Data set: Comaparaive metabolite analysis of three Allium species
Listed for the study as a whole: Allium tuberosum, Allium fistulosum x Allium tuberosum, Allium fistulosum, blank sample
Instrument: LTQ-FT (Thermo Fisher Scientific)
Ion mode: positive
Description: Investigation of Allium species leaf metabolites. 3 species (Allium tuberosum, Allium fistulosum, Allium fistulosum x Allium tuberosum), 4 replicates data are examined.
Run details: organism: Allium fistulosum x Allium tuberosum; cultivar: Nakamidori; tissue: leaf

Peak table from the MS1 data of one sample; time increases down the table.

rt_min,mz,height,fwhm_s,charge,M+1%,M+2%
3.82,235.183,2.9e4,8,-,-,-
3.85,308.005,3.9e4,9,-,-,-
3.87,821.396,1.7e4,17,1,43,-
3.92,312.998,2.3e4,27,-,-,-
3.95,610.276,1.1e5,18,-,-,-
3.95,376.039,9.5e4,11,-,-,-
3.98,609.313,2.2e4,9,-,-,-
4.03,265.954,4.9e4,6,-,-,-
4.10,309.004,5.9e4,26,1,11,-
4.13,380.033,3.5e4,36,-,-,-
4.15,553.931,2.0e4,35,-,-,-
4.15,415.449,1.7e4,24,-,-,-
4.18,821.901,1.7e4,18,-,-,-
4.18,821.986,1.7e4,82,-,-,-
4.23,265.954,5.9e4,26,-,-,-
4.23,309.993,2.7e4,14,-,-,-
4.23,814.973,1.8e4,36,-,-,-
4.30,376.039,7.2e4,21,-,-,-
4.43,309.993,2.8e4,27,-,-,-
4.51,816.971,2.2e4,11,-,-,-
4.53,311.002,6.6e4,14,-,-,-
4.53,309.005,5.8e4,12,-,-,-
4.53,304.636,3.9e4,8,-,-,-
4.53,311.999,1.7e4,14,-,-,-
4.58,265.954,6.3e4,11,-,-,-
4.61,267.952,5.8e4,12,-,-,-
4.61,311.991,2.3e4,12,-,-,-
4.63,540.614,1.2e5,6,3,107,-
4.63,810.343,9.9e4,6,1,21,-
4.63,570.326,9.3e4,6,2,69,-
4.63,811.378,7.8e4,14,-,-,-
4.63,380.033,5.2e4,42,-,-,-
4.63,540.606,3.7e4,7,-,-,-
4.63,415.198,3.4e4,8,-,-,-
4.63,553.932,3.2e4,18,-,-,-
4.63,641.272,3.1e4,7,-,-,-
4.63,834.915,3.1e4,11,-,-,-
4.63,1217.515,2.8e4,15,-,-,-
4.63,415.450,2.6e4,18,-,-,-
4.63,553.254,2.5e4,14,-,-,-
4.63,1080.226,2.5e4,14,1,92,-
4.63,811.876,2.2e4,6,-,-,-
4.63,810.975,2.2e4,12,-,-,-
4.63,810.308,2.1e4,9,2,77,-
4.63,810.320,2.1e4,15,-,-,-
4.63,1362.773,2.0e4,12,-,-,-
4.63,821.408,1.9e4,141,2,75,-
4.63,811.887,1.9e4,18,-,-,-
4.63,830.895,1.8e4,15,-,-,-
4.63,1254.542,1.7e4,20,-,-,-
4.63,810.267,1.7e4,9,-,-,-
4.86,235.183,2.9e4,8,-,-,-
4.93,309.004,6.0e4,17,-,-,-
5.04,267.952,4.7e4,12,-,-,-
5.04,307.997,3.9e4,21,-,-,-
5.06,376.039,9.0e4,44,-,-,-
5.06,814.973,2.4e4,11,-,-,-
5.06,818.969,2.4e4,35,-,-,-
5.06,415.450,2.3e4,12,-,-,-
5.06,478.988,2.1e4,11,-,-,-
5.06,548.272,1.9e4,12,3,54,-
5.06,541.283,1.7e4,8,-,-,-
5.06,821.912,1.7e4,33,-,-,-
5.09,376.037,4.9e4,12,-,-,-
5.24,309.004,5.0e4,9,-,-,-
5.24,307.994,2.0e4,12,-,-,-
5.26,610.295,5.1e4,15,-,-,-
5.29,311.002,5.6e4,8,-,-,-
5.41,380.033,3.5e4,16,-,-,-
5.41,821.410,1.9e4,24,2,83,-
5.41,812.977,1.6e4,30,-,-,-
5.41,480.985,1.5e4,22,-,-,-
5.44,267.951,6.7e4,51,-,-,-
5.44,236.184,5.6e4,26,-,-,-
5.44,309.994,4.7e4,36,-,-,-
5.44,415.198,3.1e4,9,-,-,-
5.44,312.999,2.7e4,21,-,-,-
5.44,810.475,2.1e4,8,-,-,-
5.44,541.283,2.0e4,6,-,-,-
5.44,1185.654,1.8e4,18,-,-,-
5.59,609.313,2.3e4,30,-,-,-
5.61,311.001,7.8e4,13,-,-,-
5.64,265.954,8.3e4,16,-,-,-
5.64,309.994,4.7e4,17,-,-,-
5.64,810.483,1.6e4,9,1,45,-
5.66,376.039,1.1e5,11,-,-,-
5.74,265.954,6.2e4,5,-,-,-
5.79,308.005,3.6e4,11,-,-,-
5.79,834.913,1.6e4,36,-,-,-
5.86,415.198,2.6e4,16,-,-,-
5.86,547.937,2.1e4,21,3,107,-
5.86,1102.670,2.0e4,27,1,43,-
5.86,810.306,1.9e4,12,2,64,-
5.89,265.954,1.1e5,21,-,-,-
5.89,540.614,8.7e4,6,3,95,-
5.89,812.423,7.7e4,29,-,-,-
5.89,236.184,7.1e4,27,-,-,-
5.89,810.954,5.4e4,6,-,-,-
5.89,834.411,3.7e4,10,-,-,-
5.89,415.449,3.2e4,12,-,-,-
